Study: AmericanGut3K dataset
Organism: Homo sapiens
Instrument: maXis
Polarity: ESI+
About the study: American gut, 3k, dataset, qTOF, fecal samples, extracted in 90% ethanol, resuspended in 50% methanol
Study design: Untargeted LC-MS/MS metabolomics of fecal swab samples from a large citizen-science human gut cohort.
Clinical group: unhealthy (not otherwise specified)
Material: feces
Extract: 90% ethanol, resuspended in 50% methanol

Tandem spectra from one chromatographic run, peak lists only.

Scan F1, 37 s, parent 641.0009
Mass = 641.0104 622.0318 602.0201 581.6985 553.7867 514.8640 496.0744 476.8533 446.8225 435.9804 428.0046 402.8829 383.9980 374.9718 353.9532 301.8388 290.9256 289.9875 269.9397 98.0268
Int. = 767 581 395 441 651 558 534 511 395 395 674 488 511 465 999 372 441 651 534 511

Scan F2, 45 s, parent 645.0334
Mass = 642.5081 602.0223 592.8801 487.8690 484.5004 415.9685 406.8355 393.4363 351.9184 311.8807 254.9304 252.8221
Int. = 845 807 807 999 922 768 768 884 653 922 999 999

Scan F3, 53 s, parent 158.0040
Mass = 158.0019 153.9535 148.0170 146.9603 141.9471 128.9495 125.0009 115.9646 112.8392 106.9905 97.9632
Int. = 219 72 60 55 57 47 999 98 100 404 55

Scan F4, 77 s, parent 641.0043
Mass = 641.0054 637.9650 604.0160 603.0242 602.0303 579.2667 539.9645 524.6461 479.4059 474.7577 471.9290 467.7351 314.8959 247.9313 194.9907
Int. = 999 195 184 207 253 471 264 184 436 218 184 356 310 207 368

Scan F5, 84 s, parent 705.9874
Mass = 705.9902 689.7219 681.8102 681.1442 679.5063 664.2474 646.0148 645.0107 644.0098 643.9452 635.8044 627.8985 621.9567 602.0255 582.0052 578.5885 540.0237 539.8245 518.0053 511.8457 455.9633 379.9931 371.9625 309.9418 228.9226 188.0349
Int. = 143 58 53 58 47 67 55 275 999 234 85 61 50 47 50 58 99 55 70 47 73 53 61 58 67 105

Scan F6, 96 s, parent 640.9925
Mass = 637.9877 619.9619 602.0111 598.3798 582.0239 577.6724 570.8494 542.1246 497.9937 484.1094 454.7853 402.8086 359.8993 333.7779 332.9421 174.0358
Int. = 642 380 999 547 619 523 500 571 761 476 595 738 738 428 666 714

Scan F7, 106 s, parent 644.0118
Mass = 644.0150 641.0082 602.0153 570.7181 562.0120 513.5062 480.8930 422.2947 418.9024 396.8878 393.9622 388.8533 385.0340 373.9597 274.9456 259.1330 247.9306
Int. = 999 107 140 58 63 63 52 72 52 52 69 44 63 80 85 102 44

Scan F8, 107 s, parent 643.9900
Mass = 641.4653 641.0058 616.6651 601.9976 598.7675 568.9034 543.6602 529.7463 528.8708 520.9761 511.7791 510.8659 501.9934 369.9033 354.0123 352.0994 339.9128 290.9284
Int. = 221 999 163 298 269 211 259 192 259 250 211 279 442 163 163 269 259 231

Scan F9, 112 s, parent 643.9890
Mass = 622.9800 622.0264 614.7651 607.7098 605.8705 603.0171 602.0226 582.0130 569.0174 541.1021 532.7814 521.1944 517.9977 514.9457 514.7586 510.9628 505.3113 491.4712 457.9745 450.9662 373.9600 339.3878 330.9995 86.0955
Int. = 327 413 551 500 448 276 982 310 482 413 344 362 999 534 465 310 517 379 310 327 344 379 344 448

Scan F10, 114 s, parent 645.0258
Mass = 645.0217 641.5128 630.1100 624.0254 604.0298 602.0337 601.9961 601.1038 588.6893 584.0070 556.3629 550.0804 512.7144 472.9428 410.8326 295.0246 269.9424 254.9967 232.9347 208.9232
Int. = 999 549 225 337 225 412 250 300 200 399 462 412 250 237 237 325 237 200 424 262

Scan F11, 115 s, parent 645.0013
Mass = 630.8415 606.5026 602.0294 583.1812 582.9870 576.6893 562.6402 560.7954 540.0091 476.7245 455.9861 450.0453 387.9670 360.8301 312.9055 307.1299 295.0413 195.0280
Int. = 713 571 404 381 856 547 381 594 404 452 404 547 547 428 476 999 761 500

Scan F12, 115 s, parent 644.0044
Mass = 644.0100 641.4911 641.0083 628.1262 608.0861 602.0145 592.0060 583.0199 574.7321 571.2045 548.7194 520.7386 510.9308 481.8906 464.9348 460.9952 455.9669 448.8164 427.7531 405.0461 353.9653 349.0172 342.8989 324.0111 280.7808 254.9193 244.9236 101.0576
Int. = 999 31 218 29 43 48 53 29 36 46 42 29 34 34 34 32 37 37 48 46 32 31 29 32 56 32 37 56

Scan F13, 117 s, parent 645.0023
Mass = 641.2015 623.0353 617.2761 598.2209 571.3065 565.9116 547.0921 543.0824 538.0156 527.7638 512.1805 479.3524 466.0451 458.8353 440.9752 432.9398 426.9727 393.9868 296.9279 272.9442 258.1230 250.9474 232.9822 198.0261
Int. = 432 648 729 459 702 540 432 594 513 540 783 459 675 864 486 999 594 594 432 783 567 729 567 621

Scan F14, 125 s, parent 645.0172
Mass = 645.0183 642.9966 634.7849 630.6802 622.0043 603.0515 579.6552 577.1573 570.1890 546.4683 541.0246 540.4460 488.9230 461.0288 452.7696 359.0917 349.9265 299.9642 296.0735
Int. = 999 451 784 803 666 451 333 372 509 392 411 509 470 647 411 588 333 705 411

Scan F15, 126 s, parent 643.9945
Mass = 641.5122 641.0103 602.0172 597.9593 566.9445 529.9776 494.9070 492.7458 458.1717 434.0078 332.0944 320.9173 311.9426 285.9662 285.9446 268.9699 212.9171
Int. = 720 720 999 627 697 534 767 372 674 627 650 395 372 604 674 674 627

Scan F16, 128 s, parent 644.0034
Mass = 644.0037 640.9996 637.9136 622.0293 603.0913 602.0242 597.9539 562.0094 534.0602 476.9807 463.0590 418.8428 412.7958 379.0634 367.7748 338.0757 327.0124 301.1327 292.0546 283.9565 241.0836 241.0485 232.9279 210.8564 184.1219 152.8917 129.0527
Int. = 999 111 88 53 82 231 61 58 64 64 82 53 88 55 50 64 55 79 67 50 47 53 64 55 82 105 99

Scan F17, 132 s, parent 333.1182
Mass = 333.1169 325.9436 314.3912 296.9051 287.0360 282.0247 280.8862 276.9938 276.9160 275.1138 266.9893 261.1337 242.0135 218.8664 218.0820 215.0174 199.1638
Int. = 999 75 60 57 60 124 49 49 52 184 49 62 80 47 60 78 70

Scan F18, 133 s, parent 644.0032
Mass = 644.0113 641.4798 641.0062 619.9578 614.0384 606.9078 602.0232 597.9069 582.0067 571.8776 540.0869 540.0137 529.9976 523.0461 518.0146 517.0016 502.9874 479.0435 446.9235 362.0437 267.9458 266.9635 246.9768 212.9207 162.0819 81.0320
Int. = 999 91 249 58 100 55 200 61 91 58 70 149 79 55 85 79 55 70 88 94 76 88 76 76 55 64

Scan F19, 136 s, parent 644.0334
Mass = 641.0057 626.7876 623.2932 614.9844 612.4847 602.9510 602.0197 599.9718 597.9988 597.4204 587.9056 558.8737 550.3571 547.5710 534.9278 510.3291 455.9971 454.1144 430.8148 369.1479 342.9084 338.9134 326.9922 324.1181 315.1540 311.9482 255.0515 205.9841
Int. = 999 171 276 228 390 181 685 171 171 171 171 171 162 171 209 228 181 162 228 162 228 200 257 266 266 333 247 266

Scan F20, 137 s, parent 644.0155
Mass = 644.0123 641.5202 641.0092 613.3029 603.0081 602.0233 582.0029 577.3871 558.0128 537.1090 526.9423 521.9590 519.7579 518.3540 497.2209 471.9609 442.9023 439.7268 418.7603 408.9147 388.9483 371.9437 330.9332 327.9770 307.1775 274.9348 198.9578 165.0515
Int. = 999 77 147 110 70 137 67 130 60 63 74 63 67 107 57 117 90 114 80 87 77 67 77 77 67 84 74 70

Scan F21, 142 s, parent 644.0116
Mass = 644.0092 641.5363 641.0005 640.9501 624.7739 622.8499 622.0580 622.0099 602.0123 593.7217 583.4518 581.2025 562.0014 561.8370 544.9130 532.9115 501.7500 394.9864 393.9479 391.0416 381.0633 365.0119 329.9665 290.0063 220.0334 186.9640 172.9503 168.0070
Int. = 999 127 347 82 56 62 87 82 144 62 54 56 62 62 79 71 82 71 68 56 79 85 59 51 73 65 68 59

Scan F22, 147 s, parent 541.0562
Mass = 539.1683 477.5372 471.9385 367.0416 274.9992 273.0280 272.0305 271.0332 243.1861 236.0101 163.9468 159.0891 157.0163 156.0107 108.0450
Int. = 33 34 30 33 34 139 162 999 31 40 44 37 81 644 53

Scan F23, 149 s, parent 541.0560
Mass = 273.0295 272.0329 271.0317 157.0133 156.0113 108.0429
Int. = 73 152 999 49 518 34

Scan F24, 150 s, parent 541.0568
Mass = 490.7809 483.0844 476.0207 463.9159 363.0099 273.0276 272.0306 271.9782 271.0323 157.1060 157.0094 156.0118 155.9894 108.0434
Int. = 32 31 35 32 41 31 179 42 999 36 73 618 41 36

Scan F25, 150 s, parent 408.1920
Mass = 408.1942 394.9595 390.9539 383.9949 378.9844 377.3128 374.9601 361.9703 360.9779 360.8768 350.1848 349.1829 339.2126 293.0132 260.9012 256.0913 241.1008 231.9746 213.9622 187.8795 140.0755 112.0206
Int. = 999 31 21 41 26 32 33 33 24 31 73 555 24 60 27 39 35 26 22 27 28 34

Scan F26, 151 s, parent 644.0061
Mass = 644.0109 641.5183 640.9870 617.9756 603.0198 602.8784 602.0215 599.1642 583.6501 581.1357 577.9678 571.1288 562.0244 542.0157 538.0010 475.2011 455.9810 435.7707 411.9558 331.0278 330.9969 308.0548 300.0643 226.8813 170.9093 119.0788
Int. = 999 144 181 60 90 70 302 90 54 74 57 57 74 87 70 80 114 54 131 94 84 107 64 77 57 80

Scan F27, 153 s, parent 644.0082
Mass = 644.0151 641.6809 641.5032 641.2388 641.0012 602.0186 591.8567 590.2138 584.5496 582.0193 581.9640 543.0322 536.2916 530.0031 528.0358 477.9981 444.0355 346.7868 338.9981 321.8824 317.9894 311.9368 305.8814 266.9481 216.0708 207.0714 104.9931 102.0910
Int. = 999 49 80 63 201 127 47 47 51 53 55 55 72 55 51 59 51 57 49 55 66 85 68 53 61 78 61 57

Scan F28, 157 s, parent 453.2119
Mass = 453.2182 451.2143 393.2112
Int. = 122 999 139

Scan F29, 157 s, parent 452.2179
Mass = 452.2170 448.3137 447.7357 446.9107 403.2460 394.2055 393.2088 391.9253 382.8440 361.2002 341.8753 339.1208 320.9464
Int. = 999 33 28 23 23 76 460 44 24 24 45 34 34

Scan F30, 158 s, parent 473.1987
Mass = 473.1980 471.1982 470.1902 460.0322 436.3703 422.9992 421.0785 399.8219 393.8027 359.2487 335.9933 321.0783 318.8796 313.2127 293.0503 281.1074 269.1306 258.1068 251.0620 244.1154 239.0818 211.0251 202.1009 196.9334 193.0514 165.0477 147.0220 121.0210
Int. = 999 68 65 65 77 123 58 65 98 55 95 92 98 65 71 108 101 61 55 55 77 114 71 68 58 52 86 52

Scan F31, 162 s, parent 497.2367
Mass = 497.2369 495.3004 495.2396 495.1449 492.3480 454.9693 443.4352 433.0263 408.4298 390.9948 389.0196 371.2704 364.3191 347.0441 345.8323 343.0830 340.0029 339.2326 337.2007 325.0988 304.0372 300.1111 267.8229 259.0597 243.9945 227.0607 181.1029 131.0132
Int. = 999 94 638 60 62 46 85 37 62 44 62 46 51 46 37 48 51 115 48 37 39 48 44 46 58 67 55 44

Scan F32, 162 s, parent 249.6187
Mass = 227.1067 218.1011 207.0530 205.0969 196.0845 190.0494 175.9901 174.9950 163.9164 161.0644 155.0684 145.0170
Int. = 999 360 262 720 475 655 491 573 295 540 262 360

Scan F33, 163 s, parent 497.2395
Mass = 497.2397 495.2418 437.2374 424.9940
Int. = 214 999 166 32

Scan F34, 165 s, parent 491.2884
Mass = 491.2914 475.9242 474.2660 473.2553 471.1767 437.2363 431.2167 399.3929 398.2766 385.2041 368.9178 368.2113 353.2250 257.9815 239.0882 235.1185 227.1297 221.1335 211.1064 177.1122 175.0961 169.0869 149.0574 147.0638 133.0835 121.0888 103.0379 87.0347
Int. = 406 120 294 999 112 357 94 138 94 143 107 107 183 103 103 98 138 174 165 214 107 178 112 272 254 161 749 129

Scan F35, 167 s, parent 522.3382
Mass = 522.3415 520.3319 505.3121 504.3112 503.3069 459.2815 397.2487 309.1870 221.1350 177.1141 134.0891 133.0857 89.0593
Int. = 67 895 79 291 999 54 34 31 77 261 49 418 446

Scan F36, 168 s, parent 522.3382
Mass = 522.3353 520.3346 505.3090 504.3066 503.3051 459.2765 371.2378 309.1772 283.1702 221.1370 177.1128 133.0853 89.0598 87.0445
Int. = 58 788 49 205 999 49 30 31 30 63 167 470 400 37

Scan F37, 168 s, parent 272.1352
Mass = 270.2812 253.1778 251.0851 248.8896 240.1106 234.0712 233.0788 231.0554 229.0768 227.1066 218.1008 183.0761 152.0597
Int. = 333 314 901 451 568 412 510 921 431 999 647 666 705

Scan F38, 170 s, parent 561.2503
Mass = 561.2497 559.1795 545.2421 535.1230 533.2554 530.7820 500.2067 478.2388 477.1945 469.2151 450.8477 435.2213 419.9923 402.9311 388.1371 387.2496 349.0387 327.0635 275.0261 265.1133 234.9291
Int. = 999 64 58 101 55 64 55 70 74 64 61 55 58 64 70 92 58 55 89 64 95

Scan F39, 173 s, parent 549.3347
Mass = 547.3326 504.3145 503.3071 439.4315 411.1698 397.2454 371.2300 327.1996 310.2016 309.1979 266.1732 265.1603 222.1429 221.1376 179.1173 178.1151 177.1113 175.0951 159.1016 133.0869 131.0693 107.0681 103.0366 95.0577 91.0660 90.0573 89.0584 87.0432
Int. = 999 46 97 39 35 78 67 39 52 59 61 53 47 300 48 87 564 48 38 944 40 52 50 40 60 45 797 57

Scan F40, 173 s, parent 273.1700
Mass = 273.1678 256.1660 231.0695 212.8774 188.0094 185.9756 176.9434 163.0330 156.1391 143.0245
Int. = 999 66 66 57 50 101 63 69 72 53

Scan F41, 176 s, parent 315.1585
Mass = 313.2339 313.0876 296.1821 294.9384 293.1441 291.0178 286.1061 277.0968 272.9349 256.1649 255.0176 250.9846 245.0670 233.0862 228.1068 212.9944 205.0938 202.0396 195.0526 188.1176 181.0362 177.0956 172.1187 163.0288 162.0989 131.9591 107.0870
Int. = 463 390 463 731 755 658 438 414 414 584 682 512 804 999 682 584 658 560 512 780 584 487 682 682 536 560 706

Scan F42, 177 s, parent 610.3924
Mass = 610.3937 608.3872 592.3619 591.3599 177.1127 133.0868 89.0598
Int. = 74 999 111 375 75 198 174

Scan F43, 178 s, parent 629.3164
Mass = 629.3096 627.3212 627.2205 626.3710 611.9458 602.8040 569.3050 555.8947 554.8445 550.9210 550.7600 549.1909 504.9962 494.9291 462.0420 448.9193 429.3502 427.0742 398.8246 349.1832 317.8194 298.9480 260.8631 232.8817 185.0515
Int. = 657 999 35 68 55 48 92 68 35 50 59 35 63 61 65 46 81 37 98 61 70 70 52 70 59

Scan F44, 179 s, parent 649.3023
Mass = 649.2972 643.0448 630.2368 622.0172 612.3450 602.0137 601.5363 594.9951 568.9451 543.4351 540.9360 521.9620 520.9886 481.1457 479.7146 470.7964 447.1017 435.2235 433.1128 429.1562 281.9925 237.0530 188.1393 159.1213 131.0844 87.0448
Int. = 999 64 108 73 67 67 73 73 108 73 64 60 60 73 70 70 54 86 60 51 83 89 73 70 76 80

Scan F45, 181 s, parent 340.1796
Mass = 340.1785 338.6649 338.1766 338.1081 330.1872 308.9743 254.9261 251.0751 233.0653 223.0793 216.9798 134.0455 131.0274 126.0913 121.0637 117.0913 89.0602
Int. = 999 47 80 43 38 50 29 35 34 27 22 52 34 39 35 27 48

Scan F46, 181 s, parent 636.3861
Mass = 636.3893 591.3552 560.1829 529.3270 442.2525 366.9849 343.9928 327.2026 295.0893 283.1782 279.1331 223.1541 221.1342 191.0863 178.1090 177.1121 175.1525 175.0963 162.1204 134.0910 133.0855 133.0652 132.0417 131.0688 103.0398 90.0624 89.0606 87.0429
Int. = 697 93 73 64 55 55 55 122 67 69 82 67 258 53 73 322 53 89 62 64 999 55 75 64 100 82 959 113

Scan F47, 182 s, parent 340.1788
Mass = 340.1813 338.1774 336.9014 303.1326 279.0956 265.1210 239.0597 195.0154 133.0834 128.0601
Int. = 999 49 24 36 39 34 37 25 36 33

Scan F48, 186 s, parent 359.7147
Mass = 351.2080 343.1038 331.1682 321.1189 299.3009 277.0996 276.1648 265.1666 261.0170 247.9316 240.1304 233.9660 232.1346 222.8815 217.0996 210.1078 189.0450 188.1045 177.1123 166.0914 153.1101 144.0777 141.9799 136.0079 134.0906 133.0869 89.0593 85.0979
Int. = 528 161 178 138 166 413 149 149 143 132 138 138 367 178 155 138 126 999 442 534 350 270 218 172 218 981 993 166

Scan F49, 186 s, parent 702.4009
Mass = 702.3980 697.1039 696.6046 695.9880 681.2559 669.2591 657.0155 652.6487 651.7786 642.8846 619.1102 613.6876 593.2834 592.8987 587.1035 583.4603 570.8843 545.3364 543.6365 511.9907 422.8730 415.0581 401.1158 281.0610 224.0229 188.0990 133.0866 117.0900
Int. = 999 38 36 49 34 36 45 36 34 40 61 63 34 41 47 41 67 61 56 41 58 45 40 56 41 56 41 41

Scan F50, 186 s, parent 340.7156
Mass = 339.1940 339.1177 321.2082 306.1307 301.0921 294.8559 287.1620 285.9953 282.1130 276.9990 257.1005 253.1040 243.1543 196.1324 177.1132 175.1082 156.1057 155.0999 147.0827 146.0897 137.0336 133.0868 131.0587 111.0732 103.0665 90.0611 89.0589 87.0421
Int. = 122 268 83 74 88 68 94 68 77 74 71 88 140 71 364 80 105 361 108 85 100 999 85 94 102 68 552 71

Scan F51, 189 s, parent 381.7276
Mass = 378.0175 373.2168 364.1919 362.7245 349.2289 337.9837 329.1919 321.9911 313.3748 287.1469 286.9914 251.0869 239.1453 232.1292 231.1878 230.9159 217.1067 210.1138 203.0597 197.0947 188.1028 177.1087 166.0886 164.9580 144.0785 133.0853 115.0561 89.0587
Int. = 92 390 118 203 88 102 92 115 134 95 92 144 98 115 92 88 95 203 134 108 426 177 367 102 223 750 98 999
